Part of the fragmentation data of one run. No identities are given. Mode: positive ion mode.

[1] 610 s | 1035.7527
| m/z | rel. int. |
|---|---|
| 116.9685 | 5 |
| 195.0361 | 98 |
| 233.1035 | 2 |
| 264.2706 | 4 |
| 265.2727 | 4 |
| 588.5879 | 2 |
| 820.7354 | 3 |
| 821.7285 | 7 |
| 841.7023 | 8 |
| 852.6846 | 2 |
| 877.7079 | 3 |
| 877.7328 | 2 |
| 953.7327 | 2 |
| 1035.7531 | 100 |

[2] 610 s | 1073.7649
| m/z | rel. int. |
|---|---|
| 116.9674 | 5 |
| 195.0363 | 100 |
| 879.7333 | 3 |
| 1073.7568 | 65 |

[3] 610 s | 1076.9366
| m/z | rel. int. |
|---|---|
| 264.2681 | 7 |
| 427.3036 | 3 |
| 614.6191 | 8 |
| 630.6130 | 2 |
| 632.6295 | 19 |
| 650.6392 | 3 |
| 1058.9208 | 100 |
| 1076.9323 | 36 |

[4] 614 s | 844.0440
| m/z | rel. int. |
|---|---|
| 125.0052 | 5 |
| 184.0741 | 100 |
| 185.0837 | 9 |
| 531.5095 | 2 |
| 545.4431 | 9 |
| 545.4689 | 4 |
| 546.4493 | 3 |
| 547.4598 | 6 |
| 548.4792 | 8 |
| 575.4984 | 9 |
| 598.4774 | 15 |

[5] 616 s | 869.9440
| m/z | rel. int. |
|---|---|
| 184.0735 | 85 |
| 311.2585 | 7 |
| 319.2647 | 14 |
| 548.4653 | 9 |
| 548.4918 | 9 |
| 550.4933 | 18 |
| 570.4538 | 18 |
| 571.4814 | 18 |
| 572.4703 | 100 |
| 573.4838 | 9 |
| 573.5075 | 9 |
| 574.4988 | 67 |
| 575.4855 | 8 |
| 575.5067 | 9 |
| 597.4878 | 39 |
| 597.5035 | 9 |
| 598.4856 | 23 |
| 599.5020 | 51 |
| 602.5359 | 42 |
| 684.6066 | 10 |
| 852.7006 | 68 |
| 855.7392 | 39 |

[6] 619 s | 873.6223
| m/z | rel. int. |
|---|---|
| 184.0740 | 6 |
| 261.2211 | 5 |
| 263.2372 | 8 |
| 264.2405 | 4 |
| 313.2733 | 4 |
| 337.2734 | 3 |
| 339.2896 | 3 |
| 573.4848 | 49 |
| 574.4878 | 70 |
| 575.4987 | 86 |
| 576.5012 | 100 |
| 577.5154 | 19 |
| 578.5187 | 32 |
| 599.5001 | 60 |
| 600.5031 | 86 |
| 601.5164 | 39 |
| 602.5184 | 66 |
| 603.5324 | 5 |
| 604.5355 | 10 |
| 838.7313 | 12 |
| 856.7403 | 76 |
| 870.9643 | 7 |

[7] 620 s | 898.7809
| m/z | rel. int. |
|---|---|
| 245.2259 | 4 |
| 261.2207 | 7 |
| 263.2362 | 11 |
| 265.2519 | 5 |
| 319.2620 | 3 |
| 337.2726 | 7 |
| 339.2879 | 9 |
| 575.4989 | 13 |
| 597.4830 | 7 |
| 599.4951 | 87 |
| 601.1012 | 3 |
| 601.5099 | 100 |
| 602.5475 | 3 |
| 602.9162 | 4 |
| 603.1205 | 6 |
| 603.5251 | 34 |
| 625.5145 | 12 |
| 627.5291 | 5 |
| 863.7399 | 16 |
| 881.7463 | 83 |
| 895.8967 | 7 |
| 898.7715 | 53 |

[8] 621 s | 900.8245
| m/z | rel. int. |
|---|---|
| 184.0736 | 7 |
| 263.2359 | 5 |
| 264.2402 | 4 |
| 265.2504 | 3 |
| 339.2871 | 4 |
| 340.2917 | 3 |
| 575.4963 | 3 |
| 576.5030 | 5 |
| 577.5076 | 5 |
| 599.4990 | 34 |
| 600.5024 | 82 |
| 601.5073 | 100 |
| 602.5168 | 93 |
| 603.5208 | 99 |
| 604.5358 | 20 |
| 605.5369 | 21 |
| 626.5182 | 4 |
| 627.5229 | 6 |
| 865.7495 | 12 |
| 882.7552 | 4 |
| 883.7583 | 90 |
| 897.8931 | 7 |

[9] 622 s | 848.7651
| m/z | rel. int. |
|---|---|
| 237.2219 | 4 |
| 239.2376 | 4 |
| 263.2373 | 3 |
| 265.2531 | 7 |
| 313.2739 | 4 |
| 339.2894 | 3 |
| 547.4692 | 3 |
| 547.7289 | 3 |
| 549.4816 | 100 |
| 551.0205 | 4 |
| 551.4990 | 41 |
| 573.6584 | 3 |
| 575.4969 | 93 |
| 576.5084 | 3 |
| 576.7280 | 2 |
| 577.0719 | 6 |
| 577.5115 | 84 |
| 603.5285 | 56 |
| 813.7240 | 2 |
| 831.7366 | 19 |
| 846.0458 | 7 |
| 848.7585 | 44 |

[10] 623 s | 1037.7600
| m/z | rel. int. |
|---|---|
| 116.9704 | 5 |
| 184.0722 | 5 |
| 195.0374 | 66 |
| 577.5319 | 3 |
| 843.6860 | 7 |
| 848.7686 | 14 |
| 849.7525 | 10 |
| 879.7332 | 69 |
| 879.7712 | 7 |
| 955.7459 | 15 |
| 1037.7467 | 100 |

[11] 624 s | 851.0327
| m/z | rel. int. |
|---|---|
| 549.4857 | 16 |
| 550.4896 | 47 |
| 551.4936 | 55 |
| 552.5048 | 33 |
| 553.5076 | 34 |
| 575.5018 | 32 |
| 576.5041 | 85 |
| 577.5067 | 100 |
| 578.5201 | 38 |
| 579.5230 | 43 |
| 603.5328 | 2 |
| 604.5352 | 9 |
| 605.5405 | 13 |
| 833.7469 | 7 |
| 848.0349 | 3 |

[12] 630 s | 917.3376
| m/z | rel. int. |
|---|---|
| 59.0636 | 2 |
| 599.5009 | 2 |
| 601.5120 | 4 |
| 603.5267 | 3 |
| 611.8755 | 5 |
| 612.8813 | 65 |
| 613.8878 | 35 |
| 614.8934 | 4 |
| 883.7692 | 2 |
| 917.3384 | 100 |

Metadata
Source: Mus musculus
Treatment: high-fat diet (54% kcal lard)
Material: sciatic nerve
Strain: BL6 (C57BL/6J)
Genotype: db/+ heterozygote
Method: QTOF positive mode
Time: 36 weeks of age
Project: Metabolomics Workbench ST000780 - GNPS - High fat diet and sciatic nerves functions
